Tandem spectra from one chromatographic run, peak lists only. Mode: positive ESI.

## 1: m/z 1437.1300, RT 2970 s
m/z INTENSITY
732.573 100
915.629 92
705.644 62
916.615 10
746.621 9
733.646 5
719.642 5
704.611 4
917.780 3
1378.208 3
888.739 2
835.836 2

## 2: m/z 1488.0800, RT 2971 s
m/z INTENSITY
782.626 100
706.597 79
755.622 36
754.607 26
756.612 25
783.580 17
965.637 15
796.651 13
720.585 13
966.785 12
705.657 9
572.613 6
696.612 6
732.622 6
1429.139 5
695.621 5
889.669 4
571.524 4
697.633 3
747.737 3
746.729 3
797.690 2

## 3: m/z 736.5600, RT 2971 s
m/z INTENSITY
184.072 100
186.077 33
185.076 31
124.999 8
187.080 7

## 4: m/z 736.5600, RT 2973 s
m/z INTENSITY
184.024 100
185.999 44
185.005 41
187.004 14
718.598 3

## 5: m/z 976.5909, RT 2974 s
m/z INTENSITY
958.758 100
348.394 34
932.543 20
317.146 19
917.417 17
622.612 16
719.226 14
721.138 14
837.401 12
361.165 12
349.216 12
526.233 12
554.947 11
541.498 11
883.686 11
269.256 11
772.717 11
627.435 10
664.511 10
478.443 10
393.258 10
923.649 10

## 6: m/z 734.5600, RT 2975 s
m/z INTENSITY
184.048 100
185.039 29
186.053 11

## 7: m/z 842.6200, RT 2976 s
m/z INTENSITY
657.631 100
784.684 65
656.671 22
783.818 20
824.637 11
655.659 9
184.086 5
782.559 4
825.685 3
658.634 2
785.741 2
766.644 2

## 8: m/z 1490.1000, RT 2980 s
m/z INTENSITY
758.595 100
732.612 90
783.612 33
784.586 25
707.568 23
706.578 15
772.624 14
782.618 14
746.585 13
1431.191 11
708.561 11
757.899 7
941.646 6
915.665 6
967.645 5
759.256 4
966.692 4
797.591 3
721.656 3
756.656 3
722.738 3
798.685 2

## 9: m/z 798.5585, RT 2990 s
m/z INTENSITY
780.606 100
183.998 74
414.277 38
739.541 15
738.635 12
613.576 7
385.246 7
478.434 7
496.461 5
615.661 4
657.614 4
781.676 3
614.599 3
627.547 2
740.665 2

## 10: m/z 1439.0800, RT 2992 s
m/z INTENSITY
733.604 100
732.619 98
707.621 92
706.622 89
747.673 19
916.698 16
746.673 15
720.625 12
721.619 11
734.605 10
915.737 9
1380.180 9
917.797 8
889.660 7
705.731 7
890.741 6
748.608 2

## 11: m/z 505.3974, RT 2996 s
m/z INTENSITY
487.479 100
460.108 45
488.401 25
417.176 25
281.042 19
283.135 14
447.408 13
282.098 10
486.585 10
461.161 9
497.047 8
445.453 8
473.560 6
341.403 6
446.229 6
375.354 6
442.530 6
406.292 6
241.133 5
489.236 5
443.447 5
435.501 4

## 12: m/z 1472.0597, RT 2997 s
m/z INTENSITY
782.618 100
710.478 44
733.573 40
798.732 28
1091.999 26
707.832 24
724.631 24
623.812 23
754.886 22
1192.159 22
1253.086 22
1384.078 17
681.575 16
740.641 16
965.595 16
690.749 16
880.624 15
696.623 15
1253.834 15
507.449 12
775.760 11
1454.416 11

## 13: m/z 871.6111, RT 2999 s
m/z INTENSITY
853.760 100
686.806 72
812.602 70
811.378 31
773.749 29
611.613 17
835.508 16
854.635 14
839.715 14
603.427 13
184.125 12
651.495 11
753.535 11
813.906 10
504.560 9
758.801 9
752.895 9
755.713 8
589.503 8
794.671 8
617.323 8
656.617 8

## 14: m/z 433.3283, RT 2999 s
m/z INTENSITY
98.984 100
149.023 34
210.949 12
208.952 9
109.101 2

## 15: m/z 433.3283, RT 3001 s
m/z INTENSITY
289.066 100
275.067 95
141.046 70
127.083 51
320.895 48
322.972 36
293.228 32
307.146 25
148.964 18
415.373 17
321.852 5
210.924 5
318.988 5
345.117 4
416.276 4
238.874 3
323.827 3
208.905 3
414.507 2
167.073 2

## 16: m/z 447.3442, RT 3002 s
m/z INTENSITY
289.066 100
141.046 67
307.142 35
99.079 17
85.103 17
149.014 5
431.131 3

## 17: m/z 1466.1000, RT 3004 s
m/z INTENSITY
733.587 100
732.606 66
734.595 59
747.637 15
748.613 11
746.548 9
916.691 6
1407.111 5
917.668 5
735.309 2

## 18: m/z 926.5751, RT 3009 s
m/z INTENSITY
866.711 100
651.706 77
908.736 71
796.892 71
504.448 59
621.483 58
549.589 57
741.765 56
909.668 51
694.608 51
682.823 50
538.417 49
867.529 48
786.596 45
744.811 44
588.453 39
502.949 35
825.814 35
626.536 33
793.605 32
780.722 31
564.461 29

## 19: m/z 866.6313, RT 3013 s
m/z INTENSITY
681.656 100
848.590 30
807.648 16
784.586 16
808.648 16
806.664 7
184.085 6
849.599 6
682.273 5
832.721 5
830.595 5
831.516 5
754.624 4
528.357 4
610.450 4
803.804 4
746.902 3
725.701 3
755.874 3
768.756 3
781.646 3
625.708 3

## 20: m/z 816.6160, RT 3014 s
m/z INTENSITY
675.562 100
631.625 61
758.640 28
184.004 16
798.627 8
630.766 6
772.595 5
757.511 4
629.569 4
676.203 3
756.631 3
797.768 3
780.695 3

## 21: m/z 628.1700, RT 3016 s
m/z INTENSITY
237.064 100
239.043 59
341.281 48
238.045 38
311.095 15
610.985 14
313.085 14
342.284 12
312.065 6
579.020 5
269.201 3
207.056 3
357.160 3
609.671 2

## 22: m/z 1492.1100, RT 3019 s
m/z INTENSITY
759.634 100
733.611 88
760.591 61
758.621 60
732.620 57
734.608 51
747.619 15
773.645 12
1433.149 11
748.653 10
746.696 7
774.627 7
772.679 7
942.780 6
916.776 4
943.723 4
917.738 3

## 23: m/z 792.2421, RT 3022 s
m/z INTENSITY
650.574 100
743.238 90
651.568 83
505.141 64
757.272 42
431.136 29
504.128 24
503.072 24
742.566 21
281.012 13
430.193 13
521.296 12
184.046 12
447.119 12
429.101 11
607.612 11
357.181 11
355.040 11
606.650 11
373.114 11
649.663 10
371.109 9

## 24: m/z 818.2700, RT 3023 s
m/z INTENSITY
184.072 100
207.052 31
355.068 11
545.479 6
185.076 5
281.047 5
724.554 5
286.787 5
373.234 4
349.021 4
704.135 4
205.877 4
537.283 4
156.940 4
770.305 4
169.105 3

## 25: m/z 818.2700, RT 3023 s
m/z INTENSITY
503.075 100
429.037 57
741.090 53
676.581 45
281.007 35
755.172 28
445.078 28
355.028 27
371.036 26
519.163 14
633.602 12
184.037 11
341.078 11
677.570 10
759.640 10
800.656 9
799.703 8
632.662 6
758.600 5
297.138 5
675.673 5
267.019 4

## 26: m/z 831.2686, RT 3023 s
m/z INTENSITY
146.981 100
184.072 50
647.497 32
648.502 15
339.287 7
625.514 6
95.085 6
91.054 5
489.236 4
221.067 4
119.085 4
109.101 4
121.101 3
93.069 3
626.518 3
135.116 3
124.999 3
105.069 2
131.084 2
133.101 2
185.076 2
467.252 2

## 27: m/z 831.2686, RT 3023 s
m/z INTENSITY
771.596 100
772.550 46
647.607 16
648.550 8
770.801 3

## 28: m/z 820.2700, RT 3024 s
m/z INTENSITY
505.115 100
761.477 95
757.255 75
743.261 68
503.084 53
504.126 49
431.061 45
281.007 37
429.103 35
742.355 32
430.114 26
447.128 25
184.057 23
373.211 21
283.010 19
802.581 18
282.039 18
356.983 17
355.029 15
445.125 15
372.108 13
371.139 13

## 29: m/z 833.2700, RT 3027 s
m/z INTENSITY
773.584 100
183.995 75
772.667 18
774.530 18
649.611 14
815.730 11
814.886 10
648.637 10
355.136 5
185.016 5
356.149 5
627.628 5
207.042 4
647.678 4
650.605 2

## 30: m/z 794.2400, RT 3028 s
m/z INTENSITY
745.185 100
507.173 39
759.236 39
505.096 39
431.113 31
506.103 24
652.628 21
744.357 20
653.601 20
433.139 16
447.091 15
432.043 13
373.070 13
504.070 12
521.223 11
283.064 9
523.141 9
448.135 8
449.104 8
184.072 8
281.052 8
357.084 7

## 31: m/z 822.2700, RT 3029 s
m/z INTENSITY
745.057 100
762.490 86
505.156 76
507.134 65
759.271 43
431.192 40
506.115 38
184.069 36
433.162 29
357.171 29
804.718 28
283.081 28
432.126 26
637.564 21
430.174 19
504.153 19
281.072 19
282.124 18
449.190 18
373.239 16
447.208 15
355.157 12

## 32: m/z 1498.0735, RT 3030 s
m/z INTENSITY
732.736 100
766.775 81
780.673 73
740.753 65
739.573 44
1439.191 40
1144.998 39
782.288 37
748.566 32
706.832 26
749.717 26
765.943 24
716.588 22
1367.824 20
758.587 19
1012.860 19
730.665 18
809.677 17
1480.583 16
808.694 15
680.581 15
949.951 14

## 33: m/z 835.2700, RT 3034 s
m/z INTENSITY
184.021 100
650.635 21
649.652 18
747.702 11
446.354 9
776.677 8
748.639 7
817.766 6
816.796 6
185.179 6
775.660 6
774.871 5
389.429 4
627.690 4
207.943 3
186.178 3
799.616 3
733.613 3
652.704 2
790.829 2
447.413 2
221.981 2

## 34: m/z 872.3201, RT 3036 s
m/z INTENSITY
855.748 100
812.542 43
854.745 30
813.587 24
183.992 21
688.786 19
530.640 17
814.570 16
479.433 12
837.710 12
856.663 11
829.665 10
503.379 10
681.201 9
504.395 9
630.567 9
616.347 8
617.622 8
732.604 7
513.440 7
613.568 6
512.389 6

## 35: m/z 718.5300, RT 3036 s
m/z INTENSITY
577.559 100
184.004 18
576.598 14
575.603 10
549.516 9
700.538 4
578.439 2

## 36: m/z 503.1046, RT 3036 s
m/z INTENSITY
149.044 100
299.060 72
281.050 54
344.974 47
264.267 26
167.055 19
221.083 16
163.015 14
326.964 13
443.254 10
124.999 10
239.093 9
359.026 9
341.015 7
415.035 5
147.065 5
95.085 5
184.072 5
181.025 4
283.030 4
265.269 4
444.254 3

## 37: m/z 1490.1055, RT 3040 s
m/z INTENSITY
758.617 100
732.621 92
772.633 15
746.639 12
941.670 6
1431.148 6
915.749 5
759.423 3

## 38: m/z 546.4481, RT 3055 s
m/z INTENSITY
447.329 100
529.422 72
528.490 62
501.458 18
483.428 10
488.466 7
500.506 5
465.302 5
470.418 5
361.307 4
448.444 4
355.143 4
445.685 4
423.324 4
516.403 3
441.359 3
404.240 3
386.410 3
469.547 3
478.896 3
459.311 3
511.524 3

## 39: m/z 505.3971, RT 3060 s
m/z INTENSITY
487.564 100
460.442 67
488.457 45
281.053 23
459.432 20
486.950 19
417.182 18
282.185 18
283.066 16
193.096 16
461.392 14
496.917 14
445.382 13
243.239 12
221.162 10
424.368 10
123.036 9
181.094 9
187.141 9
373.255 9
415.194 9
241.209 9

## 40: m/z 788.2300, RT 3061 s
m/z INTENSITY
745.511 100
647.576 97
603.607 43
184.023 13
371.113 6
665.571 5
355.073 5
445.109 4
770.674 3
185.028 3
728.648 2
429.102 2
729.530 2

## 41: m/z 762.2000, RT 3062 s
m/z INTENSITY
184.072 100
185.076 28
186.077 25
621.483 5
124.999 4
187.080 3

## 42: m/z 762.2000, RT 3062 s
m/z INTENSITY
183.997 100
184.985 36
621.497 30
186.002 30
719.547 28
373.046 19
371.074 15
355.048 15
357.053 15
447.111 11
372.100 10
431.132 8
356.004 7
445.097 7
429.126 6
446.118 5
430.035 4
187.083 4
266.979 4
343.082 2
577.647 2
341.037 2

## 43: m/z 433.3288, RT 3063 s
m/z INTENSITY
289.062 100
275.054 94
141.080 70
127.072 63
320.923 36
293.167 34
85.097 33
307.209 32
322.935 28
148.939 18
415.377 13
99.110 12
416.360 6
318.966 5
208.981 5
345.034 5
275.755 4
210.851 4
321.904 4
238.947 2
388.295 2

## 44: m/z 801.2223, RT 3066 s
m/z INTENSITY
184.002 100
659.586 87
629.626 72
783.729 69
630.689 65
782.634 63
660.625 60
741.566 54
742.605 41
743.631 36
414.354 25
616.601 19
758.622 16
757.048 15
756.083 15
675.673 14
462.355 13
416.396 11
415.315 11
497.449 10
387.269 10
615.437 9

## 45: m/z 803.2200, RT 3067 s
m/z INTENSITY
744.585 100
785.699 87
743.626 79
184.092 57
220.981 53
784.626 42
745.592 42
661.691 38
677.666 37
618.654 34
504.172 26
617.674 19
759.784 18
760.674 17
548.367 16
742.772 15
631.556 14
604.791 14
758.678 11
502.537 10
564.220 10
679.656 10

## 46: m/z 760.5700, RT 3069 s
m/z INTENSITY
184.031 100
185.034 29
355.099 12
371.102 11
185.997 9
445.159 8
429.126 4

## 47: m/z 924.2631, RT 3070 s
m/z INTENSITY
890.430 100
429.292 43
430.183 42
908.040 30
371.148 30
889.720 27
355.179 24
665.785 18
865.693 15
356.310 14
889.037 12
668.310 12
549.473 11
372.282 11
862.011 9
520.374 9
806.694 9
805.652 9
709.558 9
267.960 9
891.321 8
801.849 8

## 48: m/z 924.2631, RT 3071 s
m/z INTENSITY
889.340 100
429.149 65
888.562 45
354.994 30
445.176 22
906.782 19
905.878 16
285.981 15
371.138 15
503.115 13
864.731 13
784.774 10
266.902 10
641.878 10
399.114 8
582.565 7
462.687 7
826.806 7
651.137 6
340.963 6
886.912 6
863.578 5

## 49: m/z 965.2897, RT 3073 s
m/z INTENSITY
947.844 100
804.655 59
948.711 43
918.558 36
373.276 33
783.738 30
879.735 30
582.458 28
933.819 24
921.911 22
879.075 22
906.579 21
907.819 21
649.742 19
458.473 18
561.378 17
832.739 17
745.070 17
385.466 16
655.495 16
585.710 16
267.049 16

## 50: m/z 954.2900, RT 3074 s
m/z INTENSITY
355.052 100
429.144 79
431.180 75
430.158 58
891.211 45
356.120 36
357.132 31
446.077 28
372.279 22
505.159 19
371.041 17
250.932 15
267.047 15
283.000 14
579.239 12
611.537 12
743.702 11
342.920 10
732.966 10
445.022 10
340.778 9
594.836 9

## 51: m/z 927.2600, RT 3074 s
m/z INTENSITY
892.280 100
890.694 16
321.118 16
431.138 14
429.104 14
909.920 14
430.138 13
703.705 12
358.059 11
580.285 11
343.104 11
432.105 10
908.945 9
345.277 9
855.746 9
342.032 8
579.051 7
519.339 7
281.114 7
659.546 6
719.758 6
653.878 6

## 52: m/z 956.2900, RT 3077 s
m/z INTENSITY
431.112 100
893.403 92
357.112 78
892.724 56
613.671 46
433.109 46
430.108 45
355.219 40
432.204 37
264.324 28
447.127 27
344.092 26
373.153 25
632.889 23
358.269 23
448.224 22
343.117 21
359.101 20
372.184 19
653.156 18
356.221 17
592.393 16

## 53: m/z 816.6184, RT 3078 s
m/z INTENSITY
631.591 100
675.559 61
758.622 53
183.978 18
798.670 17
630.609 9
629.561 6
757.521 4
797.983 4
756.586 4
772.668 3
632.515 3
773.590 2

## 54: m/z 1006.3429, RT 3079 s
m/z INTENSITY
812.643 100
988.927 97
990.002 83
946.723 79
726.393 67
906.976 62
762.612 59
766.536 56
803.954 54
974.847 53
247.909 52
960.633 48
695.627 46
760.733 46
607.266 44
806.776 43
987.791 43
565.179 41
392.168 41
945.539 40
669.662 40
429.044 39

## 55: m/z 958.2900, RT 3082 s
m/z INTENSITY
895.074 100
432.183 71
431.213 66
433.131 56
348.272 45
507.338 36
356.141 34
940.919 29
341.064 29
357.124 27
358.166 27
359.218 26
447.175 26
371.253 25
343.043 22
374.019 22
375.086 20
448.196 19
714.443 14
926.364 14
372.260 14
504.221 14

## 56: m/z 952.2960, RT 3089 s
m/z INTENSITY
429.107 100
355.035 66
889.203 41
371.089 36
341.108 24
445.161 20
280.999 16
503.123 14
267.016 11
519.221 8
577.241 4
221.079 4
934.546 3
359.091 2
249.006 2

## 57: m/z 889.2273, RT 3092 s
m/z INTENSITY
871.631 100
807.770 92
806.779 72
703.784 67
829.727 65
870.886 61
704.726 36
828.569 32
830.628 29
743.173 29
629.679 26
289.242 21
831.889 21
801.883 18
804.743 18
683.722 17
808.682 15
363.298 15
589.805 15
872.266 14
307.205 13
283.064 12

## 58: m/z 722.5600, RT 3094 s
m/z INTENSITY
184.072 100
185.076 25
186.077 12
124.999 3

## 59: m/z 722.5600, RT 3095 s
m/z INTENSITY
183.991 100
184.982 30
598.516 18
185.984 17
362.220 11
364.233 8
704.466 4
359.221 3
705.503 2
677.659 2

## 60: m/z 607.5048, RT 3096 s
m/z INTENSITY
279.254 100
551.318 32
589.622 21
590.484 6
265.256 4
309.237 4
267.271 4
261.232 4
495.425 4
588.845 4
225.167 3
533.593 3
135.073 3
266.319 3
549.468 3
185.198 3
277.276 3
173.049 3
169.095 3
251.203 2
211.139 2
293.243 2

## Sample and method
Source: Mus musculus
Acquired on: LTQ Orbitrap Velos
Preparation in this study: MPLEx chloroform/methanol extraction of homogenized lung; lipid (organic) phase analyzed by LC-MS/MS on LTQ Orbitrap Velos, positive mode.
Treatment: mock infection (PBS)
Method: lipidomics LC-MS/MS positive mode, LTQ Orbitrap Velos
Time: 4 days
Material: lung
Data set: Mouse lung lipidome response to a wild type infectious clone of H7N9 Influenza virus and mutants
